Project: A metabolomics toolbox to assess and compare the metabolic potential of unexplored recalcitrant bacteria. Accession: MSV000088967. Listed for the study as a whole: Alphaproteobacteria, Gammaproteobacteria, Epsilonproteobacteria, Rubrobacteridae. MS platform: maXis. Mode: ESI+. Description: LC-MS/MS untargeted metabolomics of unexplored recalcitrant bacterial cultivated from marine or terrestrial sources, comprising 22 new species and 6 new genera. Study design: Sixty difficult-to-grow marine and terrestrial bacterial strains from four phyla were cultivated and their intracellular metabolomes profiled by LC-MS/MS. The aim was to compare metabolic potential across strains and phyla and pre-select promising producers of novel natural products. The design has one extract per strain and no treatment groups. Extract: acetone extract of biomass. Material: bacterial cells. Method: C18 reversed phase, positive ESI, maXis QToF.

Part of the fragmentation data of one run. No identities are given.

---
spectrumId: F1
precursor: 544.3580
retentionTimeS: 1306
MZ: [124.087,544.358]
relInt: [438,10000]

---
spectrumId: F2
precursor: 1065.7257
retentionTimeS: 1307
MZ: [865.548,1065.725]
relInt: [560,10000]

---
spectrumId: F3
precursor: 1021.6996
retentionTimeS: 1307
MZ: [1021.699]
relInt: [10000]

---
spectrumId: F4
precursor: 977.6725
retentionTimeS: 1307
MZ: [977.673]
relInt: [10000]

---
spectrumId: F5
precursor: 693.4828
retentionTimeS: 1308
MZ: [692.438,692.940,693.441,693.482,693.942]
relInt: [2097,1592,4348,10000,2581]

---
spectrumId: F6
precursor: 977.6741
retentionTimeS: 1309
MZ: [977.673]
relInt: [10000]

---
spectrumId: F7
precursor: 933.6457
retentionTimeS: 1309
MZ: [664.453,732.445,933.647]
relInt: [947,693,10000]

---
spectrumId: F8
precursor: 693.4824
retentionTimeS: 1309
MZ: [691.930,693.482]
relInt: [226,10000]

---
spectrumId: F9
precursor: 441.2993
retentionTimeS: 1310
MZ: [315.157,441.297]
relInt: [413,10000]

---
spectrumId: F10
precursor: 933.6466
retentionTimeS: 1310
MZ: [664.456,732.441,933.647]
relInt: [459,406,10000]

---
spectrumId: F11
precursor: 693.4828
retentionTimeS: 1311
MZ: [309.280,311.293,691.427,691.928,693.482]
relInt: [202,219,196,232,10000]

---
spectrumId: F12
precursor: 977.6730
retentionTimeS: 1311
MZ: [977.672]
relInt: [10000]

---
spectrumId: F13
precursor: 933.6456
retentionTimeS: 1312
MZ: [664.453,665.459,732.442,933.646]
relInt: [626,214,363,10000]

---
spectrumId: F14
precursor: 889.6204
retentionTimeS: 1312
MZ: [889.620]
relInt: [10000]

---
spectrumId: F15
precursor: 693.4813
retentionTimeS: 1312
MZ: [309.279,693.483]
relInt: [159,10000]

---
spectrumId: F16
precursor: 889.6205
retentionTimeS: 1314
MZ: [889.621]
relInt: [10000]

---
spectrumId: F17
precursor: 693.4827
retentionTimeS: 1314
MZ: [309.281,311.295,691.933,693.483]
relInt: [214,153,176,10000]

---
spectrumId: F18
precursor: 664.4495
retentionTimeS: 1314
MZ: [396.216,661.924,662.429,662.927,664.454]
relInt: [120,155,677,435,10000]

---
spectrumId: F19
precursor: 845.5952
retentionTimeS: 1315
MZ: [844.577,845.595]
relInt: [375,10000]

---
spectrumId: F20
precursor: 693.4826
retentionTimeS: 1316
MZ: [309.279,311.295,693.483]
relInt: [113,156,10000]

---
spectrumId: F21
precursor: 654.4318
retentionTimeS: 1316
MZ: [651.935,654.429]
relInt: [263,10000]

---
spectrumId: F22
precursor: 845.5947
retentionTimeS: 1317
MZ: [844.576,845.593]
relInt: [255,10000]

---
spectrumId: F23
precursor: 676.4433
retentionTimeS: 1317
MZ: [641.422,673.937,676.443]
relInt: [278,250,10000]

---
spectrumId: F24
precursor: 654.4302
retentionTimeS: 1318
MZ: [651.941,654.430]
relInt: [243,10000]

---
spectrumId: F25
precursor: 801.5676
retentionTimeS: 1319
MZ: [396.216,664.455,665.457,666.457,732.442,801.568]
relInt: [687,5825,2297,842,699,10000]

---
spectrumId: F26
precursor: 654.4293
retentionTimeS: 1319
MZ: [619.406,654.431]
relInt: [295,10000]

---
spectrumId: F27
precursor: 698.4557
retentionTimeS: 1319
MZ: [663.436,695.965,696.463,698.457]
relInt: [522,340,341,10000]

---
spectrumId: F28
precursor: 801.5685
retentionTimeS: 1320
MZ: [396.216,664.455,665.458,666.457,732.443,801.570]
relInt: [601,6060,2661,581,630,10000]

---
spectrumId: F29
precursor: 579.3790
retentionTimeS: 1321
MZ: [579.379]
relInt: [10000]

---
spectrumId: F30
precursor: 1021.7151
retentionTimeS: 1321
MZ: [1021.716]
relInt: [10000]

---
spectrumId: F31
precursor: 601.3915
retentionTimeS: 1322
MZ: [601.391,601.463]
relInt: [10000,2467]

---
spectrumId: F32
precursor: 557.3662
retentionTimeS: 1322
MZ: [557.365,557.439]
relInt: [10000,277]

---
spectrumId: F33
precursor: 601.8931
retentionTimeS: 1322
MZ: [601.392,601.464,601.893]
relInt: [10000,1630,6807]

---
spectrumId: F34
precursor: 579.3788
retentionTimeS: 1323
MZ: [579.380]
relInt: [10000]

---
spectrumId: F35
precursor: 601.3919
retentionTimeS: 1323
MZ: [601.392,601.463]
relInt: [10000,858]

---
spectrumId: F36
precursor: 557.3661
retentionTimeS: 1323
MZ: [557.366]
relInt: [10000]

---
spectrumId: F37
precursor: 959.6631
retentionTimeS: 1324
MZ: [664.457,959.663]
relInt: [229,10000]

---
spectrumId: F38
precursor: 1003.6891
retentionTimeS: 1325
MZ: [396.216,664.453,665.458,732.441,1003.688]
relInt: [325,879,298,317,10000]

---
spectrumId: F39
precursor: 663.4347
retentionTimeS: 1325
MZ: [309.278,379.187,396.216,397.218,438.227,663.435]
relInt: [148,150,1138,203,338,10000]

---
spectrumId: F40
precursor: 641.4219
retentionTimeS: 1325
MZ: [374.232,624.462,625.466,639.406,641.421]
relInt: [425,398,160,337,10000]
